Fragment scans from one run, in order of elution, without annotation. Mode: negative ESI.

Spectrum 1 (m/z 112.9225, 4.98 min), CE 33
68.9957=999,
112.9225=98

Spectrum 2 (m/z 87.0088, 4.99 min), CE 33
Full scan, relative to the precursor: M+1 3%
58.1916=29,
59.0140=44,
87.0088=999

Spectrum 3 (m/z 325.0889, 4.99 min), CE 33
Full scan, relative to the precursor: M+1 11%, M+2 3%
61.9885=999,
202.0788=44,
325.0891=59

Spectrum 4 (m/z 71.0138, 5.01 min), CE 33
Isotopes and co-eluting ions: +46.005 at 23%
58.9791=31,
71.0140=999

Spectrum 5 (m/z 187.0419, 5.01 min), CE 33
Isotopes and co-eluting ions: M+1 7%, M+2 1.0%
71.0138=23,
115.0206=481,
187.0415=999

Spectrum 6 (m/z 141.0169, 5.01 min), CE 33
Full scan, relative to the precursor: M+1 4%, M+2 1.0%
59.0137=999,
141.0168=88

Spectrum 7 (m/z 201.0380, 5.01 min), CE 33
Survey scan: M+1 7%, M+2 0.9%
59.0139=34,
89.0244=999,
201.0388=214

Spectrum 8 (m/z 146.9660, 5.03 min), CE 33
61.9884=999,
89.0244=67,
146.9662=133

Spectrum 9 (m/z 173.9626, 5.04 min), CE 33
61.9883=999,
89.0243=78

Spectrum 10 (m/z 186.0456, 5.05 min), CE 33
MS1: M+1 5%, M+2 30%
71.0139=28,
114.0245=492,
115.0208=18,
186.0455=999

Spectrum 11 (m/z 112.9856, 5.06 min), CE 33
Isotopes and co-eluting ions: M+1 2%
68.9958=999,
112.9856=300

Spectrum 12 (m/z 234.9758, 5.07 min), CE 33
59.0138=999,
131.9727=43,
175.9621=47,
190.9858=48,
202.0788=277,
203.0869=142,
234.9757=372

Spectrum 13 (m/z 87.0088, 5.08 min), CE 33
60.6427=30,
71.5409=28,
71.8888=29,
87.0088=999

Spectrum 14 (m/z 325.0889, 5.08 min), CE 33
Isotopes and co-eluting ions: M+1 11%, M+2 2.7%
61.9883=999,
202.0788=89,
203.0856=45,
325.0892=76

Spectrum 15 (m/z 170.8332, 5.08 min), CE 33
89.0244=999,
170.8332=604

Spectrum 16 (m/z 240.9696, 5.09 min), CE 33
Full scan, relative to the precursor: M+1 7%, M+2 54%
59.0138=999,
196.9801=44,
202.0788=368,
203.0865=163,
240.9696=288

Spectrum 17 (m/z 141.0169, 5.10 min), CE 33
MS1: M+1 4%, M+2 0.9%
59.0138=999,
141.0169=81

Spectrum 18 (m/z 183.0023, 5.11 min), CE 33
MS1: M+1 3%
61.9884=999,
98.0248=115,
183.0024=135

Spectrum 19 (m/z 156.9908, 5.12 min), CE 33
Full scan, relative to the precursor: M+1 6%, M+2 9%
59.0138=999,
112.9225=181,
156.9908=31

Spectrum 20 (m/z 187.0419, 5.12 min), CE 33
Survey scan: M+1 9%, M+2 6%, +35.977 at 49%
59.0138=40,
89.0246=42,
115.0210=417,
176.8559=30,
187.0419=999

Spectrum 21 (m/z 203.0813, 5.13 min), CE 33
59.0138=999,
144.8782=32,
160.9779=40,
161.0123=38,
174.9927=113,
201.0713=66

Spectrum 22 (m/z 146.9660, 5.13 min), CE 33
61.9884=999,
146.9661=125

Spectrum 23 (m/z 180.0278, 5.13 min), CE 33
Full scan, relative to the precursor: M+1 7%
98.0248=999,
180.0291=91

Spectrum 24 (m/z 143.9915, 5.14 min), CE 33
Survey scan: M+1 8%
61.9883=999,
117.0208=40

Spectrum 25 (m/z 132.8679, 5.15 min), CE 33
132.8679=999,
132.9089=10,
133.0159=12,
133.0272=58,
133.0397=55,
133.0508=12

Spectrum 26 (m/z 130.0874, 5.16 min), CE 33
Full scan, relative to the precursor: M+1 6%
84.0820=8,
130.0873=999

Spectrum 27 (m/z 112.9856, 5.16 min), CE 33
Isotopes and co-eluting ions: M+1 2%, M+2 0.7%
68.9958=999,
112.9856=320

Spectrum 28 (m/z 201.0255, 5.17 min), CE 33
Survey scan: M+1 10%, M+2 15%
59.0138=999,
157.0355=53,
159.0145=35,
201.0254=552

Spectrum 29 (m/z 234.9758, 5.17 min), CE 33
59.0138=999,
87.9828=31,
131.9728=56,
175.9626=56,
190.9865=44,
202.0788=207,
203.0861=101,
234.9758=318

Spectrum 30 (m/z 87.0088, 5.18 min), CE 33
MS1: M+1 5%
59.0140=33,
68.8432=22,
87.0088=999

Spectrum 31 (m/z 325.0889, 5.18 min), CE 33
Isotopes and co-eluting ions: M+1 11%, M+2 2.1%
61.9883=999,
202.0788=69,
203.0861=31,
325.0889=74

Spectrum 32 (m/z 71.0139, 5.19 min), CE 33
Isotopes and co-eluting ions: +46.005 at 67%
56.2214=54,
71.0137=999

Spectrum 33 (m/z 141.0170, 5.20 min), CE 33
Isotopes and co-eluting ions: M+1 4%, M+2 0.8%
59.0138=999,
141.0168=90

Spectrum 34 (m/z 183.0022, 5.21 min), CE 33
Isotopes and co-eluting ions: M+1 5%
61.9884=999,
98.0248=120,
183.0026=130

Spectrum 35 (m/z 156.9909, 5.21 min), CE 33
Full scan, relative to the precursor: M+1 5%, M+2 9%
59.0138=999,
112.9225=125

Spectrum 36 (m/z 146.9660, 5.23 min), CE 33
61.9883=999,
146.9659=120

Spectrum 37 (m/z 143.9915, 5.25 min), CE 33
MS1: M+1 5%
61.9883=999,
117.0210=31

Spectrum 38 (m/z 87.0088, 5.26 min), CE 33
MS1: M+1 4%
51.5400=11,
59.0139=37,
68.0133=10,
87.0088=999

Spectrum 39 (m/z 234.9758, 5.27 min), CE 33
59.0139=999,
131.9730=55,
175.9622=41,
190.9858=38,
202.0788=230,
203.0869=91,
234.9758=288

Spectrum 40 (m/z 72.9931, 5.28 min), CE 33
72.9931=895,
73.0295=999

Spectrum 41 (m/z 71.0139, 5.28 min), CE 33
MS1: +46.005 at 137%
57.4965=47,
71.0139=999

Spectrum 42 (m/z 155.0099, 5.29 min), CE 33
73.0297=60,
111.0200=999,
155.0103=110

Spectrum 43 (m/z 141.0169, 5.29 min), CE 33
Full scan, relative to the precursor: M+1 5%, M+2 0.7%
59.0138=999,
141.0169=104

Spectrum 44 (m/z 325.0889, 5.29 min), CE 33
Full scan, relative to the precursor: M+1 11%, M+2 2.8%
61.9883=999,
202.0788=105,
203.0861=49,
325.0886=66

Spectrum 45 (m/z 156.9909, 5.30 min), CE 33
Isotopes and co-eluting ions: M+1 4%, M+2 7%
59.0139=999,
112.9227=91

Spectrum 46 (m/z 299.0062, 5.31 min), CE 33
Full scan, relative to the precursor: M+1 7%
59.0138=460,
174.9923=128,
202.0788=278,
203.0866=150,
217.0029=999,
245.0864=35

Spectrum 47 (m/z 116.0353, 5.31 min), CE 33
72.0457=52,
88.0404=132,
98.0248=21,
99.9260=44,
116.0356=999

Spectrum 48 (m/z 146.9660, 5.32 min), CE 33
61.9883=999,
146.9659=120

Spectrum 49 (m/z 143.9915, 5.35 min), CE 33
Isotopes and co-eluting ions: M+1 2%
61.9883=999

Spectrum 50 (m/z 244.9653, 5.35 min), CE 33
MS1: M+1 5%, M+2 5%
59.0138=999,
200.9766=58,
202.0788=449,
203.0867=277,
244.9653=252

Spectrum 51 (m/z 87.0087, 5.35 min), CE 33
59.0139=37,
62.9468=22,
87.0088=999

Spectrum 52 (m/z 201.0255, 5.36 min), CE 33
59.0138=999,
157.0358=60,
201.0253=611

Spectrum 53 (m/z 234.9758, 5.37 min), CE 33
59.0138=999,
131.9727=57,
175.9622=58,
190.9855=45,
202.0788=157,
203.0863=78,
234.9756=311

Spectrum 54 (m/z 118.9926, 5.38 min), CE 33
59.0138=110,
60.9751=81,
61.9883=49,
66.0097=205,
76.9700=999,
92.0125=75,
92.0252=35,
93.0204=48,
94.9806=211,
101.0065=99,
117.0011=47,
118.9933=316

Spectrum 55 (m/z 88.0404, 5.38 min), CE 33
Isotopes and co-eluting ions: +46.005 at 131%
59.0861=330,
88.0406=999

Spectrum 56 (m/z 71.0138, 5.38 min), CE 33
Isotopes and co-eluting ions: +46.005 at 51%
70.8114=90,
71.0139=999

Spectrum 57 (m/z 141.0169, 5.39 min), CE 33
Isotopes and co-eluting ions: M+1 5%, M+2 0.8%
59.0139=999,
141.0171=96

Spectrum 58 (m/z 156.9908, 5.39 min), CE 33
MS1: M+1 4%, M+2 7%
59.0138=999,
112.9226=72,
156.9909=32

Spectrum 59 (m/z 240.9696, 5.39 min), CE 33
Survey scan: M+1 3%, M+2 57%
59.0138=999,
196.9793=59,
202.0788=239,
203.0865=131,
240.9697=292

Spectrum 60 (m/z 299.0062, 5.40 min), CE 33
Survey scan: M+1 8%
59.0138=449,
174.9927=145,
201.0258=38,
202.0788=456,
203.0866=248,
217.0031=999

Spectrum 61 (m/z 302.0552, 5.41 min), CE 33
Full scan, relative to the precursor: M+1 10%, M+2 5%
59.0139=62,
61.9884=82,
96.9602=575,
201.0708=66,
202.0788=827,
203.0865=422,
219.9782=72,
302.0555=999

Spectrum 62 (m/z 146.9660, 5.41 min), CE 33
61.9884=999,
146.9660=115

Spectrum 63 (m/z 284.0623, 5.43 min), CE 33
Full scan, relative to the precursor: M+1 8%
61.9883=999,
201.0713=65,
202.0274=73,
202.0788=900,
203.0867=423,
284.0602=41

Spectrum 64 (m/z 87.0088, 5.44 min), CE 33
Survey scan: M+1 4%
59.0140=33,
59.4056=37,
87.0089=999

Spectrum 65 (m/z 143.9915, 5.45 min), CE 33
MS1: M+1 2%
61.9884=999,
143.9914=34

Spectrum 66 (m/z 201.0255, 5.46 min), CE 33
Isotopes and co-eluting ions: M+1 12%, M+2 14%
59.0138=999,
157.0355=62,
159.0149=30,
201.0253=591

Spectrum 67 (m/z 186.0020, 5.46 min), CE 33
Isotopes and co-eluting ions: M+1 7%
61.9883=999,
186.0025=120

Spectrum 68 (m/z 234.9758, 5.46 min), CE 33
59.0139=999,
131.9725=40,
175.9624=53,
190.9864=44,
202.0788=189,
203.0869=67,
234.9758=342

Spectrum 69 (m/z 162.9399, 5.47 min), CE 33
61.9884=999,
118.9927=206,
135.0430=34,
162.9405=66

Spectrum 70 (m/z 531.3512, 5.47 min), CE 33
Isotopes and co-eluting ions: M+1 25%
61.9883=999,
202.0788=649,
203.0868=287,
531.3498=185

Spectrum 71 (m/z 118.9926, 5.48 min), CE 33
59.0140=77,
59.9672=48,
60.9751=93,
61.9884=81,
64.0064=40,
66.0097=254,
76.9700=999,
92.0128=134,
92.0251=41,
93.0205=61,
94.9807=213,
101.0063=125,
117.0017=43,
118.9935=322

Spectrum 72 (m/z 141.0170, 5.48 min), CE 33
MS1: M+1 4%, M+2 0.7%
59.0138=999,
141.0170=102

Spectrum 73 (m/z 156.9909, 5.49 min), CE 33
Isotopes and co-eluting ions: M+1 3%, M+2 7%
59.0138=999,
112.9225=75

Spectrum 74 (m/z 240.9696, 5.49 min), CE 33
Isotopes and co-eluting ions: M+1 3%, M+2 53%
59.0138=999,
196.9796=45,
202.0788=414,
203.0866=180,
240.9698=296

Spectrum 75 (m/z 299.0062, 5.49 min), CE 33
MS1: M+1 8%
59.0139=433,
61.9883=115,
174.9923=151,
201.0716=35,
202.0788=551,
203.0865=280,
217.0032=999

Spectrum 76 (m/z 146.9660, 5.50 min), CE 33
61.9883=999,
146.9659=128

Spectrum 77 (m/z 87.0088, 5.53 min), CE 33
52.3678=34,
53.7366=38,
59.0141=53,
87.0088=999

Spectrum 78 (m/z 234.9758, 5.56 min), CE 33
59.0139=999,
131.9730=45,
175.9637=61,
190.9862=46,
202.0788=396,
203.0863=210,
234.9756=304

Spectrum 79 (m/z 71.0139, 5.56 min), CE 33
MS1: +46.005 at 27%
55.2279=95,
71.0139=999

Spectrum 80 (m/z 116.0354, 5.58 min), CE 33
61.4628=122,
63.2315=123,
64.1229=136,
74.0248=999,
78.5366=130,
116.0357=619

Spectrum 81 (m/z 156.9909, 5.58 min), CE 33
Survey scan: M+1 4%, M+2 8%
59.0139=999,
156.9910=35

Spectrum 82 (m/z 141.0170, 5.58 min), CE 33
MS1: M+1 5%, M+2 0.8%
59.0138=999,
141.0169=95

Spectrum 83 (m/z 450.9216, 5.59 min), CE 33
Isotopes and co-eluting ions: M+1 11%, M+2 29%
59.0138=999,
156.9907=952,
202.0788=46,
254.9677=152,
352.9443=92

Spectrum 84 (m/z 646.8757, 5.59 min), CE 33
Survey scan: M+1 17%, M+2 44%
59.0138=999,
156.9908=977,
202.0788=49,
254.9677=102,
352.9443=543,
450.9217=364,
548.8978=47

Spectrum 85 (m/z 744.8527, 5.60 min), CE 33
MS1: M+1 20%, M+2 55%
59.0139=971,
156.9910=999,
202.0788=40,
254.9685=79,
352.9447=343,
450.9219=509,
548.8993=200,
646.8777=33

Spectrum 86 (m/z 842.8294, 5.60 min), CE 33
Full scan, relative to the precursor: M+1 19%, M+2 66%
59.0139=856,
156.9909=999,
202.0788=43,
254.9681=82,
352.9443=225,
450.9217=432,
548.8991=380,
646.8765=138

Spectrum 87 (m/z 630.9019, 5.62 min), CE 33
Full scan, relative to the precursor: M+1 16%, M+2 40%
59.0139=975,
141.0170=999,
156.9909=317,
202.0788=455,
203.0860=207,
238.9937=152,
254.9689=30,
336.9714=529,
352.9446=92,
434.9480=447,
532.9267=67

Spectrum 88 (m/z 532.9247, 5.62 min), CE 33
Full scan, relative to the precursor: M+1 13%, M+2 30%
59.0138=999,
141.0170=887,
156.9909=244,
202.0788=402,
203.0865=210,
238.9941=217,
254.9682=31,
336.9709=440,
434.9475=87

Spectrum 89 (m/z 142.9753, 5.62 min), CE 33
59.0138=999,
61.0181=196,
142.9757=55

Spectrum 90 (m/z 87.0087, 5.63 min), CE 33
50.1334=27,
55.0456=27,
87.0087=999

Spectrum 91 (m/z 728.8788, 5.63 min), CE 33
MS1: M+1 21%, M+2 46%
59.0139=999,
141.0171=997,
156.9908=468,
201.0714=62,
202.0788=800,
203.0861=457,
238.9948=140,
336.9716=282,
352.9426=50,
434.9472=460,
450.9257=64,
532.9254=242,
630.9087=35

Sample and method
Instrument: Thermo Orbitrap Exploris 120
This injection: run type: pooled QC; chromatography: HILIC; ACQUITY UPLC BEH Amide (150 x 2.1 mm, 1.7 μm); material: Colon
Dataset: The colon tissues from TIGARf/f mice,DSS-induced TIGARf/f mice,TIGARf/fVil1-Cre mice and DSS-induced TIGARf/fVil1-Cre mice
